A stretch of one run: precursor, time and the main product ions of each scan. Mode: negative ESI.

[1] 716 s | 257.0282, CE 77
Major: m/z 73.0296, 117.0195
Moderate: m/z 100.1984
Minor: m/z 62.6561, 109.0063, 118.6059, 149.2358

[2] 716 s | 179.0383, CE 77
Major: m/z 47.6738, 53.8172, 65.0168, 121.1622

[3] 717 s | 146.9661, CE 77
Major: m/z 61.9885

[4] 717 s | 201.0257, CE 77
Major: m/z 59.0139
Minor: m/z 70.9923, 98.9638, 201.0262

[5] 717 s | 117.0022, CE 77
Major: m/z 73.0296
Moderate: m/z 99.0089

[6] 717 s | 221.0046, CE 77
Major: m/z 136.0435, 139.0013
Moderate: m/z 61.9886

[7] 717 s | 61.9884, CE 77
Major: m/z 61.9885
Minor: m/z 45.9935

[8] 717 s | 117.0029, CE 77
Major: m/z 73.0296
Minor: m/z 99.0089

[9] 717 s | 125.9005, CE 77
Major: m/z 125.9000
Minor: m/z 41.0037, 93.0830, 99.8520, 106.0436

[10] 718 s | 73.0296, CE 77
Major: m/z 73.0296

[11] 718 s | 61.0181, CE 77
Major: m/z 61.0182

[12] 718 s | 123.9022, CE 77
Major: m/z 123.9023
Minor: m/z 40.4684, 40.8371, 41.0125, 52.8315, 57.5874, 64.3146, 94.0298

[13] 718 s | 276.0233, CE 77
Major: m/z 91.0505, 117.0197, 136.0446, 168.9939, 171.0096, 185.0238
Moderate: m/z 267.9011

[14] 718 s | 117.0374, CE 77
Major: m/z 73.0297
Minor: m/z 99.0089

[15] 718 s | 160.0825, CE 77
Major: m/z 98.0629, 115.8920, 143.0570, 160.0823

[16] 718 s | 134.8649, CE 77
Major: m/z 99.9259, 134.8660
Minor: m/z 47.9321

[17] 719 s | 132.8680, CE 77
Major: m/z 132.8682
Minor: m/z 71.0135, 115.0040

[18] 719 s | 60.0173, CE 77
Major: m/z 60.0173

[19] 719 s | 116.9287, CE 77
Major: m/z 73.0296
Minor: m/z 99.0089

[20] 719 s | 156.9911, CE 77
Major: m/z 59.0139
Moderate: m/z 40.5093, 69.1192
Minor: m/z 72.2069, 85.1499, 102.4265

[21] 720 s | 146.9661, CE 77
Major: m/z 61.9885

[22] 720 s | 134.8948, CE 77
Major: m/z 134.8949
Moderate: m/z 99.9260
Minor: m/z 65.8926

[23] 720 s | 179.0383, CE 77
Major: m/z 42.8474, 124.8699

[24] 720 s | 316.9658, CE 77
Major: m/z 139.0013, 316.9675
Minor: m/z 97.0824, 176.0780

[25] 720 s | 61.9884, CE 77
Major: m/z 61.9885
Minor: m/z 45.9935

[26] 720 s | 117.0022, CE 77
Major: m/z 73.0296
Minor: m/z 99.0089

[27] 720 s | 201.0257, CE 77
Major: m/z 59.0139
Minor: m/z 65.0711, 94.9099, 110.9779

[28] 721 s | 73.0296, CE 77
Major: m/z 73.0296

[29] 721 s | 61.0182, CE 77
Major: m/z 61.0182

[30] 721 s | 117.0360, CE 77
Major: m/z 73.0297
Moderate: m/z 99.0090

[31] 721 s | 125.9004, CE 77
Major: m/z 125.9001
Minor: m/z 119.6263

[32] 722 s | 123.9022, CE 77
Major: m/z 123.9023
Minor: m/z 56.9594, 67.0623, 94.0300

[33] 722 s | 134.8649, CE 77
Major: m/z 99.9259, 134.8658
Minor: m/z 92.8749

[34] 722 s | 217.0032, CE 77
Major: m/z 59.0139, 99.9260, 100.9339, 116.9287
Moderate: m/z 110.9545, 128.9652, 154.9451
Minor: m/z 83.9310, 174.9928, 198.9333

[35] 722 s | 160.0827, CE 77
Major: m/z 51.6809, 55.4044, 66.8443, 71.7887, 73.7785, 98.0631, 102.5235, 155.4664, 160.0837

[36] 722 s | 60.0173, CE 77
Major: m/z 60.0173

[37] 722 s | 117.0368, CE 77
Major: m/z 73.0296
Minor: m/z 99.0089

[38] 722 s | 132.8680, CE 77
Major: m/z 132.8682
Minor: m/z 70.0457, 115.0038

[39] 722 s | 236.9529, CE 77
Major: m/z 99.9259, 116.9287
Moderate: m/z 139.0014
Minor: m/z 100.9337, 162.9157, 217.7575

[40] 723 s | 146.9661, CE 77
Major: m/z 61.9885

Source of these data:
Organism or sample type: Escherichia coli
Acquired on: Thermo Orbitrap Exploris 240
Strain: clinical isolate
Material: bacterial cell pellet
Treatment: untreated growth control
Time: 4 h
Title: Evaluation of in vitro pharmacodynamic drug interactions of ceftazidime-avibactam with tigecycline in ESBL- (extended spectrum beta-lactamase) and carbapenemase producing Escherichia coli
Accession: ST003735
